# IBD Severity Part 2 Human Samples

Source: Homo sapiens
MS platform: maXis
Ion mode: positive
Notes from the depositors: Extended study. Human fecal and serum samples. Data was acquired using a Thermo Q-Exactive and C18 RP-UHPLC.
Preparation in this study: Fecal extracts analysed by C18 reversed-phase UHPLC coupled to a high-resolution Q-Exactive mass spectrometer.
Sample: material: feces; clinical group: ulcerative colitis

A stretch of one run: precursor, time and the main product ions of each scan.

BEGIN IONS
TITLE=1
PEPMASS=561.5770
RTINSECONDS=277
80.054 26
87.043 13
89.060 55
102.066 42
124.080 21
133.085 100
134.089 13
144.076 57
166.090 66
177.112 82
188.103 56
190.119 15
210.117 54
221.137 28
232.132 27
254.143 20
276.158 17
393.208 16
END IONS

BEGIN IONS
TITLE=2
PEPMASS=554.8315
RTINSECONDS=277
80.053 14
87.044 7
89.059 57
102.068 25
124.080 46
131.070 9
133.086 100
144.077 38
146.094 25
155.099 11
166.088 51
168.105 12
175.093 7
177.111 59
188.102 18
210.118 11
232.130 7
235.795 7
END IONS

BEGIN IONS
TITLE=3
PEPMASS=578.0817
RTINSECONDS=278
89.059 55
133.086 75
134.092 15
144.076 91
166.089 52
177.112 52
188.102 100
210.118 23
221.136 33
232.130 56
243.124 15
254.143 28
265.163 16
276.156 23
566.817 14
575.313 19
576.310 59
576.566 61
END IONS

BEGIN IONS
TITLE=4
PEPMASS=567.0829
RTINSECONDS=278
80.054 12
89.060 49
102.068 31
124.080 41
131.069 11
133.086 100
144.076 26
146.094 10
155.098 16
166.090 44
177.111 45
188.102 27
210.115 15
221.137 9
232.129 16
254.142 12
565.312 10
565.562 8
END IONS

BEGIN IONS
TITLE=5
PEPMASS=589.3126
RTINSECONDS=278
133.085 5
177.115 5
299.139 12
301.156 5
346.193 12
348.207 23
349.211 6
392.199 9
405.207 6
406.214 18
407.216 7
421.236 16
422.241 7
464.217 100
465.224 80
466.232 78
467.237 16
589.309 23
END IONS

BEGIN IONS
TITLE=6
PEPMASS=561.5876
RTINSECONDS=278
73.028 10
89.060 73
102.066 29
124.079 26
133.085 100
134.088 9
144.077 43
146.093 30
155.099 21
166.089 45
168.105 18
177.112 38
178.114 10
188.104 20
199.125 10
210.116 23
221.138 28
254.142 12
END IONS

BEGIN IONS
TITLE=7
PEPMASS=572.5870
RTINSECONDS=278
73.029 12
80.054 12
89.059 43
102.067 36
124.079 35
133.086 99
144.077 52
146.094 26
155.097 16
166.090 53
175.089 11
177.112 100
178.114 12
188.103 43
210.116 13
221.136 20
232.129 21
254.141 19
END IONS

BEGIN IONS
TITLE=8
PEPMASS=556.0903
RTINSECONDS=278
73.029 12
80.054 11
87.043 14
89.059 50
102.067 52
124.079 45
133.086 100
142.089 5
144.077 31
146.092 31
155.099 13
166.090 19
177.112 62
188.103 9
190.119 11
210.117 7
221.137 21
265.165 8
END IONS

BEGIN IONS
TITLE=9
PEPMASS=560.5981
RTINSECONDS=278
87.044 14
89.060 54
102.067 58
124.080 50
133.085 100
144.078 57
146.092 13
155.097 8
166.090 25
177.111 62
188.102 33
189.101 9
199.092 9
210.115 28
221.135 27
232.129 17
349.174 8
437.233 11
END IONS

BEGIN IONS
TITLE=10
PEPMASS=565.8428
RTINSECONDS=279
73.028 16
80.055 15
87.044 17
89.060 70
102.067 47
111.073 9
124.080 54
133.085 100
144.075 18
146.094 20
155.098 24
166.089 21
168.107 19
175.098 15
177.111 52
188.102 9
221.138 12
232.126 8
END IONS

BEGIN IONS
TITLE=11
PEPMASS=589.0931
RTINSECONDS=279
89.060 35
102.067 17
124.079 25
133.086 65
144.077 46
166.089 41
177.111 30
188.105 17
210.115 13
221.137 13
232.128 12
254.139 12
421.239 12
464.219 100
465.225 89
466.230 66
467.240 12
587.570 11
END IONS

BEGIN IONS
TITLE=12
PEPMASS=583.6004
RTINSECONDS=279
80.054 9
87.044 9
89.059 47
102.067 34
124.080 38
133.086 100
144.077 37
146.094 23
155.099 15
166.090 41
168.106 11
177.112 55
188.103 28
210.115 22
221.139 24
232.130 13
254.143 11
276.152 8
END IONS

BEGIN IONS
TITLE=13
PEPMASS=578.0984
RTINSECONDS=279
80.054 11
87.043 13
89.059 52
102.067 32
124.081 41
131.070 9
133.085 100
134.092 7
144.076 15
146.094 24
155.098 21
166.091 14
168.106 10
175.097 7
177.113 50
188.104 9
210.114 10
221.138 12
END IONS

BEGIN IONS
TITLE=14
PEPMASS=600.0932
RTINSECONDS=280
89.060 12
117.092 5
124.079 8
133.086 13
144.076 22
166.090 16
177.112 16
188.103 21
193.111 5
206.777 6
210.117 6
221.137 9
232.128 5
254.142 5
331.176 5
598.336 11
598.582 20
600.085 100
END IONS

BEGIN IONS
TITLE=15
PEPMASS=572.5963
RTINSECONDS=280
73.028 20
87.044 21
89.059 82
102.067 16
107.071 8
122.065 9
124.081 30
131.070 14
133.086 100
144.079 40
146.093 17
166.090 57
177.112 66
178.117 12
188.105 23
221.139 17
305.158 11
569.349 9
END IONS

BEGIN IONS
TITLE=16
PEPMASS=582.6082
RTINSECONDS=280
80.054 15
87.045 14
89.060 61
102.067 36
124.081 31
131.070 11
133.085 100
144.077 51
146.093 10
155.099 20
164.095 9
166.090 35
177.111 52
188.103 37
210.116 24
221.136 22
232.129 14
265.164 12
END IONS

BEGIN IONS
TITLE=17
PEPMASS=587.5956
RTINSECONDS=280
80.055 7
89.060 36
102.067 29
124.079 23
133.085 100
144.076 14
146.093 15
155.099 12
166.090 23
177.111 52
188.101 7
221.139 10
232.132 7
463.208 8
464.217 20
465.225 27
466.231 19
585.268 7
END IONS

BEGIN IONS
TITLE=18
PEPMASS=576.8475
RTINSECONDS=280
73.027 6
80.054 19
87.044 10
89.060 50
102.067 36
111.072 8
117.092 6
124.081 35
133.086 100
144.076 12
146.093 16
155.098 24
166.089 12
168.106 12
177.111 46
188.104 9
210.118 8
221.141 8
END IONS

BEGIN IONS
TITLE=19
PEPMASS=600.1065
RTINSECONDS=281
73.028 14
80.054 10
87.044 9
89.059 68
102.066 36
124.080 38
133.086 100
144.077 26
146.094 23
155.100 22
166.089 26
168.108 7
177.112 44
188.102 21
210.117 9
219.116 8
221.139 16
254.141 7
END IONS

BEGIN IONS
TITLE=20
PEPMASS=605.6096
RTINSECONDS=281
80.054 10
89.060 50
102.067 18
124.080 36
131.070 11
133.086 100
134.090 10
144.077 49
146.093 19
155.099 10
166.089 52
177.112 55
188.101 40
210.116 30
221.135 16
232.128 15
254.142 14
589.309 11
END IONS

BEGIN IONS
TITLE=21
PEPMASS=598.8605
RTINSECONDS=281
73.028 12
80.054 14
87.044 7
89.059 61
102.067 26
111.072 9
124.080 37
131.069 8
133.085 100
144.077 12
146.094 24
155.099 17
166.089 13
168.106 10
175.096 8
177.111 52
188.102 12
221.139 15
END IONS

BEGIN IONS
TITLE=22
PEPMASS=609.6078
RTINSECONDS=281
73.029 13
80.054 11
87.044 14
89.059 52
102.067 32
124.080 34
133.086 100
144.076 26
146.094 20
155.099 16
166.089 32
177.112 67
188.102 15
210.117 11
221.138 25
265.163 11
291.171 9
589.304 8
END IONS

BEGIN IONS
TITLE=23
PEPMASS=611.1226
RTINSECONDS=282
80.053 8
87.043 9
89.059 59
102.067 23
117.090 6
124.080 26
131.070 6
133.086 100
144.077 15
146.093 16
155.098 19
166.088 9
168.107 12
177.111 34
188.101 10
199.125 5
210.118 9
221.140 11
END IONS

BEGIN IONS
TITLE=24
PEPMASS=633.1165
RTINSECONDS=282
89.059 59
124.081 27
133.086 100
144.077 81
146.094 23
166.089 88
177.112 76
188.104 67
210.116 68
221.116 17
221.139 31
232.128 32
254.144 44
276.154 20
393.205 17
479.243 13
631.352 22
631.602 36
END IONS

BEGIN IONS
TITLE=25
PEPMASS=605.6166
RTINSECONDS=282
87.043 22
89.058 69
102.068 19
117.090 10
124.079 40
133.085 100
144.076 35
155.096 15
166.088 29
168.104 9
177.113 35
188.104 17
199.121 14
221.136 11
291.170 18
480.219 16
481.219 19
587.294 10
END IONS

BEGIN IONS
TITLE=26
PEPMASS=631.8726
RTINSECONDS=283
80.054 13
87.042 15
89.059 58
102.067 23
124.080 20
133.085 100
144.076 57
146.095 17
155.097 10
166.088 55
168.107 16
177.113 44
188.103 36
190.119 12
210.116 18
221.136 18
232.129 51
254.142 18
END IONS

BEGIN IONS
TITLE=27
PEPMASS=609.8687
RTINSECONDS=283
80.054 21
89.060 39
102.067 38
124.081 59
131.071 12
133.085 100
134.088 18
144.076 20
146.093 19
155.097 13
166.088 28
168.106 12
177.111 58
188.102 15
199.125 17
210.115 15
232.133 15
291.171 20
END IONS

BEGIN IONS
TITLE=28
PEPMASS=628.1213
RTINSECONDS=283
80.054 10
87.043 15
89.059 50
102.067 29
124.080 43
133.085 100
144.077 31
146.092 17
155.098 22
166.089 28
168.105 10
177.112 69
188.103 35
199.122 9
210.116 17
221.140 21
232.129 11
254.143 14
END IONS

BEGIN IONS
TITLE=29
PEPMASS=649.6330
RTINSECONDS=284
89.060 53
102.067 21
117.091 14
124.080 14
133.087 100
144.078 57
146.094 19
155.100 23
166.091 64
175.099 12
177.113 81
188.105 66
210.118 28
221.141 31
232.130 18
254.145 32
265.158 15
276.158 13
END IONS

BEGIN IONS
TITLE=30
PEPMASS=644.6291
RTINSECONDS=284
80.054 10
87.044 11
89.060 48
102.067 24
124.081 35
131.070 8
133.086 100
144.078 29
146.093 12
155.101 19
166.092 30
175.098 13
177.113 58
188.104 24
199.125 12
210.118 15
221.139 26
232.133 10
END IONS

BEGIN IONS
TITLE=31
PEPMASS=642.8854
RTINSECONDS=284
87.045 10
89.060 34
102.068 30
124.081 29
131.072 8
133.086 100
144.077 26
146.095 22
155.100 20
166.090 25
168.109 11
177.112 60
188.104 16
199.126 14
210.119 14
221.139 17
232.131 9
254.143 10
END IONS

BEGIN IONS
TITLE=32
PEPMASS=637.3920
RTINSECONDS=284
87.043 13
89.059 45
102.067 15
124.081 32
131.070 11
133.086 100
144.077 30
146.095 15
149.085 9
155.102 10
166.091 37
168.107 14
177.113 39
188.103 29
210.116 13
221.141 11
232.130 12
254.145 11
END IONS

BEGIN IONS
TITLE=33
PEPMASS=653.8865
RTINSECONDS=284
87.044 11
89.060 37
102.067 25
124.082 36
133.087 100
134.088 15
144.078 48
146.094 24
166.091 59
177.113 56
188.104 40
199.122 11
210.119 18
221.142 36
232.131 32
243.149 12
254.143 19
276.158 11
END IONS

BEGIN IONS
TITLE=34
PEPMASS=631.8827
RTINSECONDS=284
73.029 13
80.054 12
87.043 16
89.060 72
102.068 34
117.091 11
124.081 56
131.071 10
133.086 100
144.078 26
146.094 37
155.100 42
166.091 22
168.108 20
177.113 67
188.105 15
199.125 19
221.139 22
END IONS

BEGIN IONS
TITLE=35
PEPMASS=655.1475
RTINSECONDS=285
73.028 11
87.044 15
89.060 63
102.067 32
111.073 10
124.082 47
133.087 100
144.078 13
146.095 19
155.100 26
166.092 16
168.107 15
175.094 10
177.114 54
188.103 19
199.128 19
221.139 23
232.131 9
END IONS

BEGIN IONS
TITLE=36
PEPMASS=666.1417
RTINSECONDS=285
80.056 10
89.061 45
102.068 22
124.081 32
133.086 100
144.077 37
146.095 25
155.100 35
166.090 24
168.107 12
177.113 59
188.104 24
190.120 11
199.127 15
210.119 33
221.140 23
232.130 26
254.145 10
END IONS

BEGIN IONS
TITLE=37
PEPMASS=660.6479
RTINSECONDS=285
89.060 42
117.090 11
124.081 31
131.069 10
133.087 100
134.090 13
144.077 34
146.093 24
155.099 19
166.091 29
168.107 10
177.112 65
188.103 33
199.127 10
210.116 21
221.138 19
232.132 26
265.165 10
END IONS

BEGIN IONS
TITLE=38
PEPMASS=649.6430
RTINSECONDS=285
87.045 18
89.060 73
102.069 27
124.080 41
131.070 10
133.086 100
144.077 40
146.095 13
155.098 14
166.092 42
168.106 20
177.113 65
188.103 40
210.118 12
221.119 9
221.141 22
232.133 16
569.322 9
END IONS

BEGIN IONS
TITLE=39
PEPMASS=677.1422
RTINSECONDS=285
89.060 51
102.068 17
124.082 32
133.086 100
144.077 55
146.094 42
155.101 17
166.092 36
168.105 20
177.113 69
188.103 52
210.116 37
221.138 17
232.133 39
235.792 20
254.149 18
276.159 18
677.134 35
END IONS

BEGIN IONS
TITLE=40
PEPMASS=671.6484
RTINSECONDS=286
80.054 14
87.045 14
89.060 58
102.067 25
124.081 18
133.087 100
144.078 43
146.096 24
155.101 18
166.090 40
177.112 84
188.105 42
191.768 16
199.125 18
210.117 23
221.140 16
232.129 20
254.146 19
END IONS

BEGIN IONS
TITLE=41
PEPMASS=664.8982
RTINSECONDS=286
73.028 8
89.060 42
102.068 34
124.080 32
133.086 100
144.078 11
146.095 40
155.101 25
166.089 12
168.109 13
175.098 9
177.113 58
188.104 17
199.128 8
210.118 8
221.140 17
254.148 6
265.166 9
END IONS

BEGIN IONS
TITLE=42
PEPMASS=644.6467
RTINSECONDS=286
80.055 14
89.059 62
102.068 35
124.083 54
133.087 100
146.090 12
155.099 64
159.102 12
164.108 25
166.090 39
168.110 29
177.113 86
188.105 16
221.139 32
243.143 19
317.094 10
541.181 10
END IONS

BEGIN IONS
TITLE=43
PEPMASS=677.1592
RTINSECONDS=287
87.043 14
89.059 47
102.068 16
124.081 42
133.086 100
144.076 16
146.094 20
155.098 23
166.089 13
168.105 7
177.112 34
188.101 16
199.124 19
210.115 8
219.120 13
221.139 28
243.153 8
254.140 7
END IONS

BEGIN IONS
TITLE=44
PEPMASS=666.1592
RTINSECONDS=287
87.044 17
89.059 58
102.067 35
117.090 15
124.080 23
131.071 14
133.086 100
146.095 29
155.098 20
166.088 14
168.106 17
175.095 16
177.112 58
190.117 11
193.110 8
199.125 9
221.137 22
572.921 8
END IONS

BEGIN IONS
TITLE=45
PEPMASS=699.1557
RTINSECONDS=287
89.059 39
102.067 32
124.080 26
133.085 100
134.088 12
144.076 20
146.093 17
166.090 29
177.112 48
188.102 30
190.119 13
210.118 19
221.137 22
232.130 22
254.144 20
265.146 12
298.169 10
699.146 18
END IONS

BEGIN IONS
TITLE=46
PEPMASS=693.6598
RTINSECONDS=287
87.043 9
89.059 57
102.067 15
117.089 10
124.080 20
133.086 100
134.089 10
144.078 35
146.093 22
155.099 18
166.089 42
177.111 54
178.116 9
188.104 40
199.126 13
210.115 20
221.137 28
254.142 13
END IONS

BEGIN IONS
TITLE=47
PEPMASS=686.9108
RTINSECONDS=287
80.055 14
89.060 56
102.067 39
117.091 24
124.081 52
131.069 13
133.085 100
134.089 13
146.094 46
155.097 13
166.090 25
177.111 93
188.103 21
199.125 22
210.116 13
219.124 16
221.136 22
265.163 17
END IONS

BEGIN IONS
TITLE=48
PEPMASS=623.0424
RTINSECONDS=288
290.932 4
331.952 8
351.956 4
393.969 16
413.976 11
415.970 16
455.988 17
457.988 4
475.996 16
477.990 35
540.006 100
541.012 11
558.020 25
559.034 4
END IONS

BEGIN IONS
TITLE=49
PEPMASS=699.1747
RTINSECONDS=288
89.059 48
102.067 23
117.091 10
124.080 25
131.068 15
133.085 100
144.077 12
146.094 29
155.099 24
166.090 22
168.107 11
175.095 21
177.112 66
188.102 15
199.125 17
221.142 15
232.129 12
243.150 10
END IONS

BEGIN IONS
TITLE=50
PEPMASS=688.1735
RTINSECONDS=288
87.045 15
89.059 42
102.068 16
111.072 10
124.081 26
131.074 10
133.086 100
144.076 10
155.098 15
164.106 8
166.091 9
177.112 39
190.123 12
199.121 10
210.118 9
221.139 19
232.126 7
283.175 8
END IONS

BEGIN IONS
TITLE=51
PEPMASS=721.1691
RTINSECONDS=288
87.042 11
89.059 37
117.090 18
124.080 15
133.085 100
144.077 26
155.099 20
166.090 49
167.093 10
177.111 66
188.103 25
199.130 10
210.114 40
221.137 35
232.131 15
250.798 9
254.141 30
265.161 10
END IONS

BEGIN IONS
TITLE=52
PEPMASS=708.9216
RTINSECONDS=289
80.054 13
89.059 64
102.067 23
117.090 9
124.081 36
133.086 100
134.089 10
144.077 31
146.094 29
155.099 29
164.105 11
166.090 10
175.097 10
177.112 99
188.103 18
190.122 14
221.138 24
265.168 11
END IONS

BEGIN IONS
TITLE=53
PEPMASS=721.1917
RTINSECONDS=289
87.043 20
89.059 51
102.068 15
124.080 61
133.085 100
144.077 17
146.094 14
155.098 32
166.090 13
168.107 13
175.091 16
177.112 62
188.103 21
190.117 15
199.124 39
210.115 27
221.135 44
243.151 17
END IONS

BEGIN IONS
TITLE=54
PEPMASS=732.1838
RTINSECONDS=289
87.043 15
89.059 38
102.067 22
117.090 11
124.080 20
133.085 100
144.077 17
146.094 21
155.099 13
166.091 18
168.106 16
175.096 15
177.112 79
188.106 14
199.125 18
210.115 19
221.138 19
232.130 21
END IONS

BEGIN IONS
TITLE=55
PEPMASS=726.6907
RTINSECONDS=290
89.059 64
102.067 17
124.080 20
131.069 13
133.086 100
144.078 16
146.092 20
155.099 22
166.089 27
168.109 11
177.113 53
188.102 17
190.119 21
210.117 17
221.137 24
232.128 16
243.153 11
254.145 13
END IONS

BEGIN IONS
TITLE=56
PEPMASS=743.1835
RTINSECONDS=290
80.053 14
89.060 40
102.067 13
117.089 17
124.080 26
133.086 100
144.075 26
146.093 22
155.099 36
166.090 16
177.114 44
188.101 12
199.125 21
219.118 13
221.139 36
232.130 19
243.151 24
309.190 13
END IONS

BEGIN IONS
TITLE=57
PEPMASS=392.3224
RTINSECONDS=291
81.069 40
93.070 39
95.086 54
107.086 54
109.101 50
119.085 43
121.100 45
133.101 56
135.115 62
147.116 64
149.133 38
161.132 44
201.163 45
215.180 33
229.159 34
247.171 46
357.279 100
374.305 44
END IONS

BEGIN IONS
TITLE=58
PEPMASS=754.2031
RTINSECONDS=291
89.060 58
102.067 13
113.060 11
124.080 41
131.068 15
133.085 100
144.077 16
146.093 21
155.098 31
166.089 25
177.112 93
188.103 24
190.121 12
199.125 22
221.140 54
232.131 19
243.152 11
254.147 11
END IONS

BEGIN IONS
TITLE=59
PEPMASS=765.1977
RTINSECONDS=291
89.058 31
102.069 12
117.091 20
131.068 11
133.085 100
144.075 16
146.093 21
157.085 11
166.090 47
168.107 27
177.112 65
188.101 21
199.126 15
210.116 19
219.114 14
221.136 35
235.793 13
765.189 13
END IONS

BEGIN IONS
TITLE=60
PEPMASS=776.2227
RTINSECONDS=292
87.045 10
89.060 57
102.067 17
117.091 12
124.080 22
133.086 100
155.098 22
166.090 15
168.106 23
175.091 11
177.113 61
188.103 10
199.125 38
210.116 10
221.139 21
232.132 11
243.153 27
254.142 11
END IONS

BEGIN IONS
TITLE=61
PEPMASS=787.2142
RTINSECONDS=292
87.044 14
89.060 27
102.068 11
117.093 15
124.082 13
133.086 100
144.075 17
166.090 27
168.107 20
175.091 12
177.112 78
188.103 44
199.126 32
210.118 24
221.119 11
221.144 21
265.159 14
309.188 14
END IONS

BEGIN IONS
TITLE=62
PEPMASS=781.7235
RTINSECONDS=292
87.044 14
89.060 35
124.081 13
133.085 100
144.077 18
146.094 19
155.097 20
166.091 20
168.107 16
177.112 68
188.103 37
199.126 16
210.114 24
221.138 37
232.129 18
254.146 15
265.161 13
309.191 14
END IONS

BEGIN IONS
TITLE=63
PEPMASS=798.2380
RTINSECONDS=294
89.060 19
102.067 10
111.074 9
124.080 22
133.086 78
134.087 11
146.094 14
166.089 13
168.105 24
175.095 13
177.112 100
188.098 11
190.123 10
199.122 19
210.114 14
221.139 36
243.151 16
644.031 9
END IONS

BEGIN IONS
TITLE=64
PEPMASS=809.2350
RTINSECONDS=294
87.044 14
89.060 38
102.067 22
117.090 9
124.079 45
133.085 100
146.094 21
155.098 14
166.090 15
177.112 78
188.104 13
199.126 21
221.136 51
232.128 18
233.785 10
265.162 21
287.172 11
309.192 10
END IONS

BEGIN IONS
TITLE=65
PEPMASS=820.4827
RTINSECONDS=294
89.059 62
102.067 15
117.090 17
124.079 26
131.068 13
133.085 100
144.078 12
146.093 39
155.099 20
166.091 13
177.112 76
188.102 20
199.126 13
210.115 12
221.137 53
232.132 15
243.152 18
265.162 19
END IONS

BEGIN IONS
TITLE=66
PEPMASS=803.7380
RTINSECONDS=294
87.044 14
89.060 30
102.066 16
117.090 16
133.085 100
146.093 20
166.091 24
168.110 15
175.096 10
177.110 42
188.102 23
199.124 18
210.114 11
221.136 16
232.130 9
243.148 15
265.165 11
375.201 9
END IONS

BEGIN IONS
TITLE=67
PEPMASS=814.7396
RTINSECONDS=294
87.043 11
89.059 25
102.067 21
133.085 100
134.088 13
144.076 18
146.094 14
166.089 23
168.107 32
175.095 14
177.112 70
188.100 18
199.121 20
210.117 27
221.136 23
254.142 14
265.159 10
276.156 8
END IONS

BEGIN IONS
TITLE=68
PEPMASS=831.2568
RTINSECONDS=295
87.044 13
89.059 50
102.067 12
117.091 9
124.080 20
133.085 100
144.075 11
146.092 19
155.097 22
166.089 16
168.107 20
175.094 11
177.111 67
188.102 14
199.124 25
221.138 29
243.151 16
265.163 19
END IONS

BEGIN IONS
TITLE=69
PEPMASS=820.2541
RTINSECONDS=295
87.044 17
89.061 26
102.066 16
117.090 19
124.079 15
133.085 100
146.095 13
155.098 23
168.105 13
177.111 75
188.102 20
190.122 12
199.126 29
210.113 11
221.137 47
243.149 12
265.167 18
309.191 11
END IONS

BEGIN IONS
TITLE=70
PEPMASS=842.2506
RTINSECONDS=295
87.043 15
89.059 54
102.067 19
117.090 17
124.080 24
131.070 18
133.085 100
144.077 14
146.094 16
155.098 25
166.091 16
177.111 86
188.101 23
199.124 25
221.136 48
243.149 21
265.162 29
309.191 21
END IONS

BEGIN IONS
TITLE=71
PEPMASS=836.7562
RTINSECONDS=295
89.059 69
102.068 23
124.080 33
133.085 99
144.074 19
146.094 25
155.099 46
166.088 28
168.105 16
175.099 13
177.112 100
199.125 29
210.116 28
219.121 13
221.136 49
232.126 14
243.154 15
265.164 35
END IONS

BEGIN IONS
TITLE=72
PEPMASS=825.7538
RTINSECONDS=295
87.042 17
89.058 35
102.065 12
117.092 14
124.080 19
133.085 100
144.077 17
146.094 14
159.097 12
166.088 11
168.105 11
175.100 11
177.112 45
199.124 17
210.117 13
221.137 20
232.130 20
243.152 12
END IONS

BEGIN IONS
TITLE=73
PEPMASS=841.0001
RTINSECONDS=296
87.043 13
89.059 39
102.066 15
117.090 22
124.079 17
133.085 100
146.094 30
155.099 22
166.090 18
168.107 12
177.111 96
178.112 11
190.120 12
199.125 31
221.138 34
243.149 16
265.165 15
309.195 12
END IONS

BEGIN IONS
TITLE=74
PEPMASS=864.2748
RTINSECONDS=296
87.044 8
89.059 38
102.067 11
117.090 11
124.080 24
133.086 100
146.092 18
155.098 16
166.091 11
168.105 12
175.096 13
177.111 74
188.102 11
199.126 15
212.133 8
221.137 33
243.151 9
265.162 27
END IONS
